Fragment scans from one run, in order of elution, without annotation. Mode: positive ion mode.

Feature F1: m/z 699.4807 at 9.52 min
699.4800 100

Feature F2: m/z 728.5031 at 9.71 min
389.2510 4
728.5027 100

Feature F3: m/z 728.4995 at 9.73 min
175.1325 3
728.5001 100

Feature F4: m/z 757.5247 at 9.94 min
117.0877 2
184.0769 2
447.3018 3
737.5082 2
755.4607 3
757.5245 100

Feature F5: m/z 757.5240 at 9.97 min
184.0738 4
389.2578 3
447.2839 3
563.3713 2
621.4337 3
737.5137 2
755.4483 4
757.5233 100

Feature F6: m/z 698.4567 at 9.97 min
675.4430 4
698.4545 100

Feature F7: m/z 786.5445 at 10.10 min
175.1374 3
184.0683 3
284.8119 2
447.2973 2
505.3309 3
786.5455 100

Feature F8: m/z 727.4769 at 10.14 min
704.4835 4
704.9468 4
727.4761 100

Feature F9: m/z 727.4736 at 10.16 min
704.4757 6
704.9878 5
727.4736 100

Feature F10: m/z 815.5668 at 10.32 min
117.0923 2
175.1355 2
184.0782 3
215.1435 2
337.1082 1
389.2531 2
447.2981 2
505.3397 2
563.3735 2
621.4196 2
815.5664 100

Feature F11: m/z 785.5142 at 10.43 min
184.0720 4
190.9046 3
417.2561 3
475.2838 2
476.3003 3
762.5258 5
763.0254 3
765.4985 3
785.5162 100

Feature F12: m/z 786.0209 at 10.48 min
87.0444 4
591.3579 4
649.4125 3
762.5132 5
763.0203 4
765.4974 5
786.0173 100

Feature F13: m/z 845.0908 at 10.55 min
117.0910 2
186.1262 2
313.2008 2
390.2541 2
447.2978 2
505.3397 3
563.3767 3
621.4205 3
679.4661 3
680.4643 2
843.5754 11
845.0881 100

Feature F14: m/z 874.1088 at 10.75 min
117.0869 2
157.1248 2
389.2607 3
447.2961 3
505.3420 3
621.4251 3
679.4590 3
795.5443 3
843.5645 2
872.5928 10
874.1058 100

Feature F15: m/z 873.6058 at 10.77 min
117.0902 3
186.1249 3
215.1431 2
505.3328 3
563.3770 2
621.4227 5
622.4277 2
679.4608 2
737.5038 2
853.5993 2
873.6063 100

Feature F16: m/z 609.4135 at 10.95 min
280.2695 5
447.2950 5
505.3437 4
609.4133 100

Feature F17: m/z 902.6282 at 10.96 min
159.1383 2
186.1254 5
389.2462 3
447.2969 2
505.3357 3
563.3826 4
621.4225 3
679.4579 3
737.5024 2
795.5480 2
872.5685 3
902.6284 100

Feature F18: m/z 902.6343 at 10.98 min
157.1253 3
215.1698 2
233.1762 2
447.3013 3
505.3391 2
563.3743 2
795.5507 2
902.6277 100

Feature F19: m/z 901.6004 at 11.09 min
99.0839 2
117.0915 2
200.1237 2
203.1295 2
417.2467 3
533.3283 5
591.3741 2
649.4176 4
707.4641 3
765.5104 2
766.5007 2
823.5400 3
899.1174 4
901.6029 100

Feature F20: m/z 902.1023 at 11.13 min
229.1408 2
359.2020 2
475.2974 3
533.3381 3
591.3832 3
649.3856 2
649.4228 2
707.4559 2
708.4643 3
765.5036 5
878.6032 2
899.1252 2
899.6284 3
900.1299 2
902.1041 100

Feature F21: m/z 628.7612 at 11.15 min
447.2945 3
496.3231 3
621.4234 3
625.3085 4
628.7619 100

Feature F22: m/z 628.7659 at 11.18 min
175.1350 2
331.2114 2
351.2306 2
447.2938 4
496.3292 3
505.3463 3
628.7623 100

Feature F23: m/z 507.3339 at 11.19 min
254.2524 15
271.2747 5
282.2818 28
505.2722 4
505.3216 4
507.3326 100

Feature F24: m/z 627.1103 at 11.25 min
117.0905 7
351.2309 8
389.2505 15
409.2756 7
447.2990 11
467.8100 7
505.3393 7
542.0082 8
623.0358 7
623.3786 15
624.0380 100
624.3835 22
625.0374 12
625.3929 9

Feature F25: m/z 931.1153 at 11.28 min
115.0764 3
417.2484 3
475.2840 2
533.3349 3
591.3633 3
649.4260 4
650.4276 2
679.4601 2
707.4438 2
928.6406 3
931.1259 100

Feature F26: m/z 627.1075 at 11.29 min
542.0096 8
613.0720 10
623.0358 11
624.0375 100
624.3812 9
624.4196 11
625.0386 13
625.3886 8

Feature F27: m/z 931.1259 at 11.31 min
87.0431 3
200.1224 2
389.2408 2
417.2489 3
475.2903 4
476.2915 2
591.3699 4
592.3978 2
649.4189 3
707.4565 3
765.4796 2
823.5405 2
908.1257 2
928.6475 2
931.1246 100

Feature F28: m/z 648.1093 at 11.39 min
389.2567 5
505.3206 3
648.1090 100

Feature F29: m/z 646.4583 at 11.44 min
186.1234 52
389.2494 60
409.2699 60
423.2776 58
438.2819 79
467.3036 57
467.8171 56
475.2848 52
563.3882 66
583.3909 62
621.4266 100
632.0989 52
632.4335 65

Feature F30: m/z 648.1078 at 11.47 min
135.0041 2
140.9044 1
389.2532 2
409.2679 3
438.2874 2
438.7962 2
447.2886 2
467.3127 2
496.3281 2
505.3254 1
621.4217 2
632.4214 3
648.1089 100

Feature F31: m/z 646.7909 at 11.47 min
157.1045 37
186.1266 42
380.2432 48
389.2491 35
447.2912 32
525.3708 44
621.4263 46
632.0878 100
632.4226 54
641.4490 38

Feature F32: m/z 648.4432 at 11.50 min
135.0034 1
176.0661 2
313.1994 2
380.2500 2
389.2565 1
467.3167 1
496.3286 1
505.3402 2
510.3403 2
561.3593 1
616.7572 1
621.4226 3
632.1019 1
632.4278 3
648.4448 100

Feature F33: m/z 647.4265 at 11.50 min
175.1332 4
409.2652 4
417.2523 5
438.2898 5
447.2933 8
475.2803 6
563.3749 4
591.3893 4
632.0905 12
632.4246 8
647.4232 100

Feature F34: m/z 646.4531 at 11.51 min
117.0929 63
135.0036 57
176.0674 56
380.2500 65
409.2654 81
417.2513 70
438.2811 68
447.2985 85
496.3322 84
505.3432 62
621.4332 72
632.0895 100
632.4283 90
632.7592 65

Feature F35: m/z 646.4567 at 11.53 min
176.0705 76
313.2005 63
409.7784 76
447.3010 78
467.8144 65
475.2838 97
622.4130 63
632.0924 73
632.4162 100
632.7665 100

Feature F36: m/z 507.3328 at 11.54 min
135.0063 12
505.3408 8
507.3314 100

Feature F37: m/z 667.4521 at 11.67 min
135.0008 2
162.0522 2
175.1317 2
226.9548 2
409.2737 2
443.2914 2
475.2881 2
510.3342 2
621.4273 3
649.4081 2
651.4374 3
651.7761 6
652.1054 2
652.4424 2
667.4543 100

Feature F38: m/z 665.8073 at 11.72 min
87.0448 90
136.0525 51
157.1272 52
162.0528 50
184.8874 49
186.1213 54
389.2582 89
409.2794 58
417.2599 60
438.2872 59
447.2973 79
452.2834 53
467.3105 63
481.8205 50
496.3276 73
505.3351 60
651.4474 100
651.7782 88

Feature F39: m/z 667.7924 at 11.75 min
117.0911 1
135.0045 2
371.2377 1
389.2453 2
438.2990 1
447.2918 2
467.8130 1
475.2971 1
481.3119 2
533.3283 1
563.3966 2
651.4470 2
652.1051 1
667.7911 100

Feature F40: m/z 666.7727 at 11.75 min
273.1835 4
389.2477 5
409.2671 4
417.2485 4
438.2902 6
447.2955 4
496.3404 5
505.3380 6
652.1088 6
666.7715 100

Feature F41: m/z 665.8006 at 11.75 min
380.2538 42
409.7763 48
438.2883 53
447.2996 51
467.3152 49
505.3317 40
533.3321 36
563.3956 44
621.4136 48
651.4395 100
651.7681 59
663.4685 35

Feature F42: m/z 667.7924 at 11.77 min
117.0926 2
176.0659 2
256.9138 1
351.2242 2
351.7267 2
389.2130 1
389.2503 1
438.2901 1
447.3000 2
475.2888 1
496.3241 2
525.8549 1
563.3785 1
651.4374 1
651.7730 2
667.7906 100

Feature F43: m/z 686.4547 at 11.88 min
162.0517 3
475.2995 4
510.3280 3
533.3298 3
668.1265 3
670.7792 5
671.1179 5
683.4421 9
686.4553 100

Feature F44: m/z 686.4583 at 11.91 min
135.0056 4
394.2453 2
417.2406 2
475.2872 3
533.3260 2
649.4047 2
670.7839 5
671.1074 2
683.4328 8
684.4626 2
686.4533 100

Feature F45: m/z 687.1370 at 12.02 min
371.2423 2
389.2495 2
394.2404 2
409.2684 3
447.2945 2
467.3139 2
554.3799 2
559.5172 2
670.7539 2
683.4338 2
684.4481 3
685.3337 2
685.4384 13
687.1381 100

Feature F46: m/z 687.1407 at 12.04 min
135.0060 1
176.0652 3
389.2560 2
438.2981 4
467.3176 3
496.3366 2
554.8804 2
679.4641 2
683.4354 2
684.4454 2
685.4399 12
687.1405 100

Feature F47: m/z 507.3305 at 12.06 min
132.9811 4
135.0024 16
176.0644 4
507.3340 100

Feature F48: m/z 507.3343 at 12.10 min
90.9786 4
135.0036 21
176.0636 5
504.2920 4
505.3090 4
507.3332 100

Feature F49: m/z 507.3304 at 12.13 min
135.0028 23
176.0665 5
505.3159 7
507.3332 100

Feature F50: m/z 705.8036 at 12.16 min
162.0542 7
475.2923 3
591.3737 3
649.4178 3
686.8046 4
687.1373 4
687.4865 3
690.1271 9
690.4650 5
705.8023 100

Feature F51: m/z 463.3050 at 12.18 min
90.9780 8
132.9868 8
135.0046 6
160.0352 5
162.0506 12
226.9538 5
377.1980 4
463.3060 100

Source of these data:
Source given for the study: food metagenome
MS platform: maXis
Study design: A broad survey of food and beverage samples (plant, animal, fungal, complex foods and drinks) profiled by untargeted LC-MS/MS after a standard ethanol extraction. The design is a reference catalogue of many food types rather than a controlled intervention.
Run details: material: Cheese_cow_semi_hard_or_soft; setting: solid material, frozen; extract: ethanol-water (19:1); method: C18 reverse phase UHPLC, ESI positive, Bruker maXis impact HD
Data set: GFOP - Food - Beverage - Data set 1
Tags: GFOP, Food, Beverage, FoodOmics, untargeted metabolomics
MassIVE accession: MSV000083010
